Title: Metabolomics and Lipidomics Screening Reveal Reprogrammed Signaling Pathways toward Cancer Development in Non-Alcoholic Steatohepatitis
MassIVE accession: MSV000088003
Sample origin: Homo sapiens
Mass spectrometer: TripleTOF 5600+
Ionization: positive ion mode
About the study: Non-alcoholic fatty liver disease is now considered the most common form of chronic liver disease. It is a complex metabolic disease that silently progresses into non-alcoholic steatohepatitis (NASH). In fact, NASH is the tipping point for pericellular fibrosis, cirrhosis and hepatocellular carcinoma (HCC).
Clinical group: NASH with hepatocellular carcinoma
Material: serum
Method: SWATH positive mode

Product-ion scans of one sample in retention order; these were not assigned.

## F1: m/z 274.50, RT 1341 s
[57.0689 [6], 67.0528 [5], 81.0684 [5], 95.0835 [6], 149.0215 [100], 150.0255 [14], 158.1512 [6], 205.0826 [7], 256.2961 [4], 270.2773 [34], 271.2776 [7]]

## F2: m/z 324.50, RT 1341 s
[95.0841 [17], 121.1018 [24], 185.1161 [35], 241.1789 [32], 263.2401 [22], 281.2481 [100], 282.2529 [24], 299.2549 [16], 304.2954 [15], 307.2580 [15], 312.3637 [69], 313.2729 [80], 314.2733 [22], 315.2537 [31]]

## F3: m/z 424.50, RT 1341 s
[171.1364 [50], 195.1252 [31], 283.2616 [50], 387.3253 [63], 389.3399 [48], 401.3390 [47], 403.3502 [69], 405.3565 [77], 407.3347 [42], 411.3268 [62], 413.3392 [71], 415.3561 [100], 419.3321 [43], 421.3337 [39]]

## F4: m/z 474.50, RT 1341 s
[223.1681 [16], 283.2617 [14], 291.2308 [15], 367.3552 [17], 397.3435 [17], 415.3539 [100], 416.3588 [50], 433.3643 [81], 434.3707 [49], 447.3456 [21], 451.3753 [15], 465.3671 [14], 469.3845 [50], 470.3906 [27]]

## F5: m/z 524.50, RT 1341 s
[391.3553 [26], 467.3869 [28], 485.3975 [30], 501.3923 [78], 502.3949 [30], 503.4063 [91], 504.4112 [46], 505.4211 [27], 507.3423 [68], 508.3485 [30], 517.3875 [40], 519.4026 [39], 521.4170 [100], 522.4209 [59]]

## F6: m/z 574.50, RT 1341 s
[279.2311 [27], 377.3402 [24], 521.4182 [66], 522.4228 [28], 539.4294 [24], 550.6270 [51], 555.3439 [33], 557.3603 [61], 558.3647 [25], 559.3763 [49], 559.4663 [24], 561.4090 [100], 562.4152 [40], 563.4252 [48]]

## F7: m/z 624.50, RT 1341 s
[309.2764 [71], 603.5336 [60], 605.4175 [77], 606.4402 [58], 607.4442 [58], 609.4562 [54], 610.1837 [52], 611.4304 [51], 613.4390 [73], 615.3431 [51], 615.4411 [59], 617.4585 [64], 619.4345 [100], 621.4185 [53]]

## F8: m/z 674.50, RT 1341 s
[184.0725 [14], 495.2659 [25], 551.3265 [26], 552.3282 [13], 607.3896 [33], 608.3922 [19], 650.4611 [17], 651.4629 [26], 652.4425 [16], 661.3915 [17], 663.4520 [100], 664.4565 [52], 665.4504 [20], 671.4053 [19]]

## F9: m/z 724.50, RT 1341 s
[184.0737 [100], 701.4101 [49], 701.5585 [59], 702.4124 [24], 702.5571 [30], 703.4267 [18], 703.5650 [39], 707.4752 [18], 715.4316 [29], 716.5307 [21], 717.4653 [21], 719.5036 [16], 721.5089 [18], 722.4964 [16]]

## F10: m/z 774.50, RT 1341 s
[184.0719 [100], 753.5234 [21], 756.5549 [77], 757.5554 [59], 758.5562 [28], 759.4592 [24], 760.5756 [33], 761.5078 [26], 762.5323 [24], 765.5226 [32], 767.5411 [29], 769.5610 [23], 770.5401 [33], 771.5486 [24]]

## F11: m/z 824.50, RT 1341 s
[184.0730 [32], 311.2949 [16], 804.5480 [15], 805.5390 [24], 806.5685 [100], 807.5725 [58], 808.5822 [20], 809.5446 [12], 813.6031 [10], 814.6146 [10], 816.5538 [11], 820.5316 [30], 821.5272 [20], 822.5370 [15]]

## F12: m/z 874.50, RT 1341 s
[311.2940 [26], 603.5400 [47], 851.5521 [100], 852.5504 [59], 853.5609 [44], 854.5617 [27], 855.5735 [32], 857.5400 [28], 863.5589 [23], 866.5784 [22], 871.5978 [31], 872.0845 [26], 872.5861 [22], 874.5102 [29]]

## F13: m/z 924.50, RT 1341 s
[298.9984 [20], 627.5326 [18], 901.5206 [100], 902.5358 [55], 903.5347 [42], 904.5379 [38], 907.5535 [35], 909.5424 [37], 910.5887 [40], 911.5616 [26], 913.4654 [22], 915.6063 [41], 916.1062 [34], 916.6085 [22]]

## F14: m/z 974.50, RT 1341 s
[469.3859 [80], 491.3644 [34], 507.3455 [62], 951.5699 [100], 952.5884 [55], 953.5786 [29], 954.6293 [41], 956.6543 [53], 957.6663 [28], 959.6323 [70], 960.6433 [28], 963.4659 [35], 967.4734 [33], 970.6890 [30]]

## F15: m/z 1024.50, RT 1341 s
[1000.6647 [100], 1001.6935 [68], 1002.6884 [48], 1005.6025 [50], 1006.5674 [73], 1007.6456 [60], 1012.5676 [64], 1014.6028 [59], 1016.6253 [66], 1018.6750 [89], 1019.6776 [82], 1020.7063 [70], 1021.6221 [73], 1022.6198 [95]]

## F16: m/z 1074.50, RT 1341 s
[521.4227 [62], 539.4358 [37], 561.4099 [43], 577.3811 [53], 615.3437 [61], 1057.7147 [43], 1062.1718 [38], 1065.6407 [100], 1066.6660 [59], 1066.7479 [59], 1067.6553 [50], 1067.7457 [41], 1068.7001 [67], 1072.7100 [47]]

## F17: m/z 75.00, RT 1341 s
[51.0213 [12], 52.0293 [4], 53.0013 [14], 53.0380 [13], 56.0480 [6], 58.0282 [8], 59.0488 [100], 60.0432 [44], 61.0326 [13], 65.0379 [7], 69.0438 [31], 70.0619 [9], 73.0604 [4]]

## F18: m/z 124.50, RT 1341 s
[58.0677 [24], 59.0503 [100], 65.0395 [49], 72.0808 [23], 73.0652 [52], 77.0394 [43], 79.0543 [32], 91.0549 [25], 93.0596 [35], 107.0732 [32], 108.0813 [48], 109.0123 [28], 118.0869 [38], 122.0961 [48]]

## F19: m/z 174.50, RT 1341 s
[57.0698 [8], 59.0486 [7], 73.0656 [10], 93.0678 [9], 102.0922 [20], 135.1003 [9], 149.0232 [26], 152.1438 [8], 157.0801 [6], 158.0989 [14], 158.1550 [100], 159.1567 [12], 170.0977 [12], 172.1067 [8]]

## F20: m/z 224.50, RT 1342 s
[81.0690 [25], 93.0689 [32], 95.0842 [22], 119.0840 [26], 131.0843 [21], 133.0993 [20], 135.1156 [35], 149.0225 [92], 163.1466 [30], 195.1313 [21], 205.1589 [100], 207.1733 [22], 219.1802 [21], 220.1812 [34]]

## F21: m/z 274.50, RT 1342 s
[57.0700 [5], 149.0239 [100], 150.0263 [13], 158.1529 [5], 205.0856 [7], 256.3021 [6], 270.2817 [30], 271.2834 [9]]

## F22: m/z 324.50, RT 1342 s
[81.0702 [20], 121.1013 [24], 185.1168 [29], 241.1787 [31], 263.2368 [18], 281.2473 [100], 282.2513 [19], 299.2585 [21], 304.2953 [23], 307.2674 [22], 312.3653 [61], 313.2714 [99], 314.2731 [24], 315.2567 [28]]

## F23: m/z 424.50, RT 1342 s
[171.1350 [43], 283.2639 [53], 387.3224 [63], 389.3385 [46], 391.3432 [33], 401.3362 [37], 403.3508 [61], 405.3600 [90], 406.3593 [30], 407.3361 [40], 411.3235 [57], 413.3387 [64], 415.3539 [100], 419.3308 [29]]

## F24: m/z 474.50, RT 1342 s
[283.2620 [15], 291.2301 [15], 367.3545 [19], 397.3454 [18], 415.3557 [100], 416.3604 [43], 433.3649 [75], 434.3703 [39], 447.3456 [15], 449.3605 [13], 451.3749 [16], 465.3651 [12], 469.3862 [46], 470.3910 [25]]

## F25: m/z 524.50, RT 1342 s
[391.3547 [27], 467.3870 [24], 485.3962 [33], 501.3913 [66], 502.3962 [29], 503.4071 [89], 504.4120 [40], 505.4156 [23], 507.3418 [62], 508.3462 [30], 517.3851 [32], 519.4013 [37], 521.4162 [100], 522.4206 [63]]

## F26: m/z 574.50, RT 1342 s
[279.2308 [20], 503.4085 [24], 521.4177 [64], 522.4213 [41], 539.4330 [20], 550.6287 [44], 551.6303 [19], 555.3439 [27], 557.3599 [46], 559.3746 [41], 559.4684 [27], 561.4104 [100], 562.4163 [45], 563.4274 [38]]

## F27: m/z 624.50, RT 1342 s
[309.2817 [91], 603.4071 [62], 603.5370 [73], 605.4150 [88], 606.4398 [66], 607.4406 [71], 609.4608 [66], 610.1873 [60], 611.4344 [73], 613.4454 [81], 615.3474 [79], 615.4465 [65], 617.4600 [77], 619.4505 [100]]

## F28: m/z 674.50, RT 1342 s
[184.0748 [12], 309.2806 [11], 495.2686 [27], 551.3333 [27], 552.3336 [14], 607.3942 [36], 608.3954 [19], 650.4567 [19], 651.4547 [24], 661.3942 [16], 663.4555 [100], 664.4600 [55], 665.4588 [27], 671.4135 [14]]

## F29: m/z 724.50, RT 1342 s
[184.0734 [100], 663.4568 [23], 701.4059 [38], 701.5621 [52], 702.4117 [35], 702.5585 [35], 703.4315 [16], 703.5691 [32], 704.5645 [20], 705.4691 [14], 709.4872 [15], 715.4423 [20], 716.5511 [15], 717.5455 [14]]

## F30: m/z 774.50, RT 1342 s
[184.0730 [100], 311.2940 [23], 753.5036 [27], 755.5068 [20], 756.5516 [58], 757.5546 [40], 759.4626 [18], 760.5863 [22], 761.5082 [20], 765.5288 [32], 767.5427 [29], 769.5599 [29], 770.5209 [31], 772.5350 [22]]

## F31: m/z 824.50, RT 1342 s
[184.0746 [27], 311.2962 [17], 804.5650 [17], 805.5363 [22], 806.5717 [100], 807.5772 [53], 808.5818 [21], 813.6064 [9], 814.5801 [11], 817.5685 [9], 819.5311 [10], 820.5308 [34], 821.5258 [20], 822.5381 [8]]

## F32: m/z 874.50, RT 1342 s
[311.2951 [39], 599.4958 [29], 601.5223 [20], 603.5300 [67], 604.5406 [32], 851.5502 [100], 852.5461 [53], 853.5584 [48], 855.5727 [32], 863.5457 [38], 870.6271 [26], 871.5833 [47], 872.0788 [28], 872.5790 [35]]

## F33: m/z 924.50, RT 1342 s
[311.2973 [25], 627.5410 [26], 901.5224 [100], 902.5224 [78], 903.5355 [55], 904.5446 [40], 907.5479 [77], 908.5337 [45], 909.5479 [28], 913.5946 [33], 914.6470 [29], 915.6053 [41], 916.1107 [28], 916.6172 [29]]

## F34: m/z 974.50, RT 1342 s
[469.3914 [25], 491.3685 [24], 507.3424 [26], 529.3244 [20], 951.5591 [100], 952.5700 [59], 953.5598 [41], 956.6439 [61], 959.6267 [49], 960.1373 [21], 963.4612 [33], 965.6763 [22], 970.5923 [24], 971.6146 [22]]

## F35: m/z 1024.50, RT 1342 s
[469.3895 [37], 1000.6865 [48], 1001.6707 [100], 1003.7049 [37], 1006.5933 [59], 1007.5956 [46], 1008.5732 [73], 1009.6729 [43], 1014.1534 [44], 1018.6951 [60], 1019.6382 [46], 1020.6909 [54], 1021.6065 [67], 1022.6188 [63]]

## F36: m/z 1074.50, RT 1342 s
[539.4253 [27], 1053.6531 [46], 1058.7394 [31], 1059.2124 [28], 1061.6356 [40], 1064.7155 [28], 1065.6385 [100], 1066.6907 [52], 1067.5306 [34], 1067.6541 [86], 1068.6517 [60], 1070.6613 [26], 1071.6952 [45], 1072.6532 [27]]

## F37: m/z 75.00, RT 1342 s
[51.0231 [4], 53.0028 [12], 53.0394 [12], 58.0287 [6], 58.0680 [4], 59.0497 [100], 60.0453 [33], 61.0281 [18], 65.0377 [5], 67.0528 [4], 69.0451 [20], 70.0663 [11], 72.0814 [6]]

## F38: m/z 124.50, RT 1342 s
[55.0544 [29], 59.0497 [100], 65.0396 [61], 72.0802 [36], 73.0651 [46], 77.0392 [40], 79.0531 [29], 91.0543 [28], 93.0580 [52], 108.0814 [45], 109.0128 [42], 118.0872 [39], 121.0288 [28], 122.0970 [60]]

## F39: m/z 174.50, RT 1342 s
[57.0698 [8], 65.0374 [6], 73.0634 [11], 93.0585 [6], 102.0904 [12], 135.0438 [7], 135.1059 [8], 149.0233 [19], 158.0955 [8], 158.1528 [100], 159.1565 [13], 163.1211 [6], 170.0945 [13], 172.0990 [7]]

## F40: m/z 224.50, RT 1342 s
[67.0543 [22], 79.0545 [20], 93.0691 [25], 121.1022 [19], 135.1170 [29], 145.1021 [26], 149.0250 [85], 163.1491 [23], 177.1290 [22], 205.1604 [100], 207.1748 [28], 217.1107 [23], 219.1773 [25], 220.1815 [58]]

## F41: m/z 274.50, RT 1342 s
[57.0707 [6], 81.0710 [6], 95.0867 [6], 149.0247 [100], 150.0279 [13], 158.1554 [4], 205.0883 [6], 256.3028 [6], 263.2377 [4], 270.2811 [29], 271.2831 [8]]

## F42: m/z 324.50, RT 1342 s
[57.0696 [15], 69.0701 [15], 95.0850 [16], 133.0999 [15], 185.1190 [31], 241.1809 [19], 245.2289 [21], 263.2393 [21], 281.2500 [100], 307.2592 [18], 312.3631 [63], 313.2767 [72], 313.3638 [15], 315.2591 [24]]

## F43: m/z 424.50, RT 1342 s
[171.1378 [43], 283.2637 [41], 385.3117 [34], 387.3279 [61], 389.3437 [46], 401.3406 [35], 403.3559 [64], 405.3684 [89], 406.3646 [39], 411.3284 [51], 413.3448 [65], 415.3586 [100], 419.3337 [34], 421.3333 [35]]

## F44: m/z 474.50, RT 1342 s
[223.1722 [11], 283.2656 [13], 291.2351 [16], 349.3491 [12], 367.3600 [18], 397.3491 [17], 415.3599 [100], 416.3643 [38], 433.3702 [75], 434.3763 [38], 447.3497 [13], 451.3797 [15], 469.3904 [47], 470.3961 [26]]

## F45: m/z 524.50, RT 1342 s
[379.2880 [19], 391.3596 [35], 467.3916 [28], 485.4024 [34], 501.3985 [52], 503.4120 [91], 504.4156 [46], 505.4217 [23], 507.3479 [58], 508.3523 [25], 517.3915 [30], 519.4070 [32], 521.4216 [100], 522.4261 [67]]

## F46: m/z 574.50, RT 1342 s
[377.3434 [17], 503.4112 [26], 521.4217 [67], 522.4266 [34], 539.4351 [27], 550.6306 [35], 551.6335 [18], 555.3478 [19], 557.3650 [36], 559.3801 [30], 559.4709 [21], 561.4130 [100], 562.4180 [39], 563.4286 [26]]

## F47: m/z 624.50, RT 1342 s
[309.2822 [81], 591.4650 [56], 603.4145 [65], 603.5403 [69], 605.4158 [95], 606.4418 [63], 607.4473 [77], 609.4606 [58], 610.1853 [65], 613.4440 [85], 615.3464 [98], 615.4498 [53], 617.4570 [78], 619.4357 [100]]

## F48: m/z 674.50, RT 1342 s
[184.0723 [12], 309.2776 [10], 495.2658 [26], 496.2689 [10], 551.3267 [26], 552.3294 [13], 607.3901 [38], 608.3900 [20], 650.4496 [13], 651.4579 [18], 661.3979 [12], 663.4504 [100], 664.4545 [50], 665.4561 [23]]

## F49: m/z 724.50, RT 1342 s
[184.0736 [100], 311.2929 [16], 701.4075 [49], 701.5612 [52], 702.4164 [28], 702.5571 [39], 703.4205 [17], 703.5739 [38], 704.5678 [21], 707.4775 [18], 708.4783 [16], 715.4382 [20], 719.5082 [19], 721.5070 [19]]

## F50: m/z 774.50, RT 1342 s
[184.0735 [100], 311.2940 [24], 751.4066 [24], 753.5102 [24], 756.5529 [75], 757.5658 [43], 758.5553 [33], 760.5819 [28], 761.5268 [42], 767.5419 [29], 768.5309 [31], 769.5634 [24], 770.5381 [23], 772.5342 [24]]

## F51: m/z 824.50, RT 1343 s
[184.0747 [33], 311.2981 [16], 804.5829 [9], 805.5386 [26], 806.0376 [9], 806.5712 [100], 807.5759 [59], 808.5699 [24], 814.5842 [14], 818.5614 [10], 819.5309 [12], 820.5339 [31], 821.5314 [25], 822.5350 [12]]

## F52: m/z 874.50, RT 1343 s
[311.2950 [35], 603.5381 [53], 851.5425 [100], 852.5526 [71], 853.5408 [39], 860.5521 [25], 863.5681 [37], 864.5342 [25], 870.5322 [25], 870.6100 [23], 871.5756 [68], 872.0811 [41], 872.5850 [33], 874.5084 [22]]

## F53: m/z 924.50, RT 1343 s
[627.5299 [39], 901.5150 [100], 902.5353 [67], 903.5458 [27], 904.5498 [31], 907.5407 [68], 908.5251 [31], 911.5433 [51], 912.6149 [41], 913.6004 [25], 914.6288 [41], 915.6125 [72], 916.0966 [45], 916.6161 [28]]

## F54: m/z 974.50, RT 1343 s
[469.3848 [35], 491.3744 [30], 507.3518 [38], 521.4186 [23], 529.3267 [30], 951.5614 [100], 952.5612 [39], 956.6545 [68], 957.6489 [49], 958.6417 [47], 959.6117 [29], 960.1307 [26], 960.6190 [26], 961.4847 [25]]

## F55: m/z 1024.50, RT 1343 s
[469.3861 [78], 507.3480 [49], 521.4163 [72], 522.4272 [32], 539.4272 [77], 556.4529 [81], 561.4160 [60], 577.3807 [100], 578.3857 [46], 1000.6886 [42], 1003.6534 [35], 1018.6880 [41], 1021.5892 [30], 1022.7053 [33]]

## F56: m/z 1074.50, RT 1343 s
[521.4150 [67], 522.4240 [46], 561.4138 [87], 599.3787 [49], 615.3287 [82], 1055.6720 [44], 1056.6729 [42], 1060.6732 [77], 1064.6412 [49], 1065.6289 [100], 1066.6483 [79], 1067.6473 [82], 1067.7449 [43], 1068.6659 [55]]

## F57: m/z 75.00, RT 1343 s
[51.0234 [6], 52.0271 [5], 53.0004 [13], 53.0378 [12], 58.0271 [4], 58.0629 [4], 59.0486 [100], 60.0439 [36], 61.0291 [25], 65.0376 [7], 66.0401 [6], 69.0438 [20], 70.0642 [11], 72.0441 [4]]

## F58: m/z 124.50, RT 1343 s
[58.0639 [25], 59.0484 [100], 65.0381 [52], 73.0632 [48], 77.0361 [35], 79.0526 [26], 91.0533 [26], 93.0560 [53], 106.0631 [28], 108.0806 [53], 109.0088 [39], 118.0838 [31], 121.0269 [24], 122.0946 [49]]

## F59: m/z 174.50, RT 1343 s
[57.0692 [11], 59.0482 [7], 73.0645 [12], 93.0654 [10], 102.0906 [17], 135.1105 [10], 149.0237 [22], 151.0354 [6], 152.1424 [8], 158.0949 [12], 158.1528 [100], 159.1554 [12], 170.0950 [9], 172.1010 [8]]

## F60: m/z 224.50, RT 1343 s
[67.0538 [19], 81.0688 [23], 91.0527 [16], 93.0684 [19], 95.0844 [16], 119.0855 [16], 121.1006 [20], 133.1014 [18], 135.1149 [27], 145.1005 [16], 149.0233 [76], 205.1579 [100], 207.1718 [19], 220.1833 [36]]

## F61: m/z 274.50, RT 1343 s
[57.0700 [4], 81.0705 [5], 95.0863 [5], 149.0246 [100], 150.0277 [16], 158.1569 [6], 205.0878 [7], 256.2993 [5], 270.2808 [32], 271.2858 [5]]

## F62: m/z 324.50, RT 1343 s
[81.0690 [16], 95.0845 [17], 111.1161 [15], 185.1200 [25], 241.1794 [28], 263.2401 [21], 281.2485 [100], 282.2532 [14], 306.2801 [16], 307.2649 [22], 312.3606 [59], 313.2752 [71], 314.2772 [21], 315.2610 [19]]

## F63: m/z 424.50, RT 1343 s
[171.1366 [40], 385.3081 [28], 387.3245 [38], 389.3398 [40], 403.3452 [59], 405.3669 [98], 406.3664 [32], 407.3360 [39], 411.3232 [32], 413.3375 [50], 415.3539 [100], 416.3562 [30], 419.3378 [29], 421.3346 [32]]

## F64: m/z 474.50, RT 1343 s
[283.2655 [13], 291.2351 [20], 349.3487 [15], 367.3602 [20], 397.3500 [18], 415.3578 [100], 416.3639 [52], 433.3697 [76], 434.3757 [40], 435.3742 [11], 447.3508 [12], 451.3832 [16], 469.3902 [46], 470.3953 [29]]

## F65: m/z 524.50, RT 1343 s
[379.2863 [25], 391.3592 [42], 405.3743 [27], 467.3913 [25], 485.4011 [34], 501.3959 [46], 503.4111 [93], 504.4163 [45], 507.3475 [55], 508.3532 [33], 517.3927 [25], 519.4064 [28], 521.4207 [100], 522.4258 [68]]

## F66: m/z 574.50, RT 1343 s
[279.2332 [16], 503.4094 [20], 521.4193 [63], 522.4236 [40], 539.4327 [20], 550.6287 [31], 551.6331 [16], 555.3452 [16], 557.3622 [28], 559.3769 [26], 559.4678 [16], 561.4122 [100], 562.4172 [40], 563.4266 [25]]

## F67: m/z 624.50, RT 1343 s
[309.2791 [72], 591.4625 [51], 603.4090 [52], 605.4159 [73], 606.4284 [45], 607.4333 [59], 609.4615 [63], 610.1870 [54], 613.4427 [77], 614.4432 [48], 615.3436 [100], 615.4478 [46], 617.4552 [57], 619.4320 [95]]

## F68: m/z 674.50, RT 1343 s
[184.0738 [12], 309.2809 [9], 495.2692 [27], 496.2704 [11], 551.3309 [32], 552.3317 [17], 607.3912 [38], 608.3940 [17], 650.4582 [17], 651.4642 [20], 661.4012 [12], 663.4538 [100], 664.4567 [48], 665.4511 [27]]

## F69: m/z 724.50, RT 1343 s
[184.0751 [100], 663.4617 [18], 701.4159 [54], 701.5549 [60], 702.4158 [24], 702.5533 [32], 703.5631 [47], 706.5380 [22], 713.4462 [19], 715.4348 [15], 716.5399 [20], 719.5368 [17], 721.5084 [19], 722.5222 [16]]

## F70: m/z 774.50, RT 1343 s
[184.0749 [100], 311.2968 [26], 751.4076 [23], 753.5004 [32], 754.5490 [27], 756.5506 [73], 757.5550 [46], 758.5568 [27], 759.5734 [20], 761.5314 [30], 765.5507 [20], 768.5204 [21], 769.5707 [25], 770.5354 [33]]

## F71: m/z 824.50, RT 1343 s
[184.0749 [29], 311.2957 [17], 804.5463 [17], 805.5446 [17], 806.0463 [10], 806.5701 [100], 807.5726 [45], 808.5811 [22], 813.6013 [12], 817.5731 [9], 819.5358 [14], 820.5241 [35], 821.5273 [22], 822.5291 [13]]

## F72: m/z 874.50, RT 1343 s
[311.2922 [41], 603.5272 [64], 851.5457 [100], 852.5543 [65], 853.5369 [36], 855.5573 [30], 857.5490 [37], 860.5398 [44], 861.5444 [31], 863.5176 [57], 864.5266 [39], 871.5773 [98], 872.0851 [44], 874.4902 [30]]

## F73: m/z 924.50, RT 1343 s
[901.5223 [100], 902.5208 [56], 903.5429 [36], 904.5715 [35], 907.5323 [90], 908.5520 [25], 911.5731 [30], 912.6396 [23], 913.6318 [33], 914.6339 [29], 915.6071 [40], 916.1050 [30], 916.6111 [39], 920.6833 [25]]

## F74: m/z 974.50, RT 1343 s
[469.3911 [73], 507.3592 [46], 951.5790 [100], 953.5860 [37], 956.6563 [94], 957.6279 [35], 958.6613 [36], 959.6290 [38], 960.6320 [57], 963.4940 [43], 965.5732 [27], 966.6862 [34], 968.6292 [33], 971.6315 [30]]

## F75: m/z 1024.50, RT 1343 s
[521.4233 [38], 556.4561 [47], 561.4206 [51], 577.3877 [69], 1000.6751 [100], 1001.6663 [93], 1002.6858 [59], 1003.6582 [60], 1007.5768 [37], 1018.6962 [78], 1020.6575 [44], 1021.6077 [94], 1022.6217 [47], 1022.7423 [39]]

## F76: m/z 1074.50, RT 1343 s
[521.4191 [41], 561.4131 [39], 615.3355 [58], 1050.6290 [43], 1052.7726 [43], 1053.6344 [39], 1057.6862 [67], 1065.6335 [100], 1066.6171 [36], 1067.6501 [72], 1067.7408 [59], 1068.6516 [56], 1069.6836 [66], 1071.7233 [52]]

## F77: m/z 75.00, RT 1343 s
[51.0212 [7], 53.0010 [22], 53.0373 [17], 55.0555 [4], 56.0477 [7], 59.0478 [100], 60.0433 [61], 61.0290 [13], 65.0377 [10], 68.0513 [5], 69.0430 [32], 70.0624 [10], 73.0647 [8]]

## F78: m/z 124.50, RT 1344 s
[58.0635 [25], 59.0479 [100], 65.0378 [59], 67.0468 [26], 73.0645 [68], 77.0378 [36], 93.0555 [37], 106.0639 [28], 107.0717 [31], 108.0780 [37], 109.0095 [38], 118.0860 [38], 121.0827 [24], 122.0949 [56]]

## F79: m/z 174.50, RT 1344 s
[57.0711 [9], 59.0500 [7], 73.0663 [9], 77.0390 [9], 93.0604 [10], 102.0918 [10], 117.0594 [8], 135.1079 [10], 149.0260 [24], 156.0818 [6], 158.0985 [10], 158.1553 [100], 159.1579 [12], 170.0953 [12]]

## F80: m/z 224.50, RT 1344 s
[69.0716 [17], 81.0708 [17], 91.0541 [17], 93.0699 [19], 107.0876 [20], 121.1022 [19], 135.1174 [30], 149.0240 [100], 163.1480 [17], 205.1605 [83], 207.1712 [20], 217.1076 [16], 219.1795 [22], 220.1795 [35]]

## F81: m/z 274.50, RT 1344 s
[57.0692 [5], 67.0531 [4], 81.0692 [5], 95.0843 [6], 121.0279 [4], 149.0226 [100], 150.0255 [14], 158.1537 [5], 205.0870 [8], 256.2988 [5], 270.2791 [30], 271.2822 [7]]

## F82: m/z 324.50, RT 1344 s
[81.0682 [17], 121.1004 [17], 151.0985 [17], 185.1172 [38], 241.1814 [22], 245.2261 [19], 263.2378 [24], 281.2475 [100], 282.2494 [21], 299.2557 [18], 307.2648 [18], 312.3606 [55], 313.2741 [97], 315.2555 [30]]

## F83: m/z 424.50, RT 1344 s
[171.1382 [30], 385.3113 [25], 387.3283 [33], 389.3439 [40], 403.3501 [40], 405.3719 [100], 406.3769 [38], 407.3394 [31], 411.3272 [23], 413.3419 [40], 415.3592 [77], 416.3615 [25], 419.3497 [25], 421.3349 [27]]

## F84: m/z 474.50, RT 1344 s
[263.2387 [12], 283.2643 [10], 291.2344 [24], 349.3472 [16], 367.3586 [22], 397.3481 [20], 415.3576 [100], 416.3641 [48], 433.3687 [71], 434.3735 [40], 435.3773 [10], 451.3802 [15], 469.3890 [45], 470.3938 [26]]

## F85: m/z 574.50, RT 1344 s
[279.2321 [13], 309.2799 [17], 503.4099 [18], 521.4191 [50], 522.4234 [23], 539.4315 [18], 550.6278 [27], 555.3459 [13], 557.3619 [23], 559.3774 [13], 559.4693 [16], 561.4119 [100], 562.4169 [43], 563.4236 [22]]

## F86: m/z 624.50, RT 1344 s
[309.2778 [72], 591.4574 [53], 603.5237 [53], 605.4147 [81], 606.4237 [53], 607.4333 [52], 609.4607 [53], 610.1791 [53], 611.4420 [52], 613.4408 [85], 615.3410 [100], 615.4380 [55], 616.3364 [52], 619.4229 [83]]

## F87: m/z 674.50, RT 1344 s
[184.0745 [12], 495.2664 [26], 496.2713 [11], 551.3317 [30], 552.3295 [13], 607.3953 [38], 608.3947 [19], 650.4579 [15], 651.4600 [18], 661.3934 [16], 663.4567 [100], 664.4607 [50], 665.4584 [23], 671.4247 [11]]

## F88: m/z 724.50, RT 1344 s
[184.0744 [100], 663.4543 [26], 701.4103 [62], 701.5590 [58], 702.4214 [34], 702.5656 [38], 703.4109 [22], 703.5676 [45], 704.5680 [22], 706.5079 [21], 715.4493 [22], 716.5381 [19], 717.5771 [18], 721.4896 [25]]

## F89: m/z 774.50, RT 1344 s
[184.0728 [100], 311.2924 [31], 751.4030 [37], 751.5346 [23], 755.5372 [21], 756.5555 [66], 757.5507 [46], 758.5524 [37], 760.5844 [22], 761.5326 [44], 766.5396 [23], 767.5453 [29], 769.5457 [23], 771.5515 [23]]

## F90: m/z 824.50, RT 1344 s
[184.0735 [31], 311.2945 [21], 804.5709 [14], 805.5453 [16], 806.0446 [9], 806.5698 [100], 807.5745 [57], 808.5760 [20], 815.5456 [11], 816.5500 [9], 817.5538 [12], 819.5231 [11], 820.5201 [26], 821.5245 [16]]

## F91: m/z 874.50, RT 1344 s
[311.2973 [53], 603.5319 [60], 604.5382 [37], 851.5441 [100], 852.5444 [82], 853.5536 [73], 854.5587 [52], 855.5627 [59], 857.5435 [37], 863.5455 [83], 869.5707 [43], 871.5865 [82], 872.0855 [52], 872.5814 [43]]
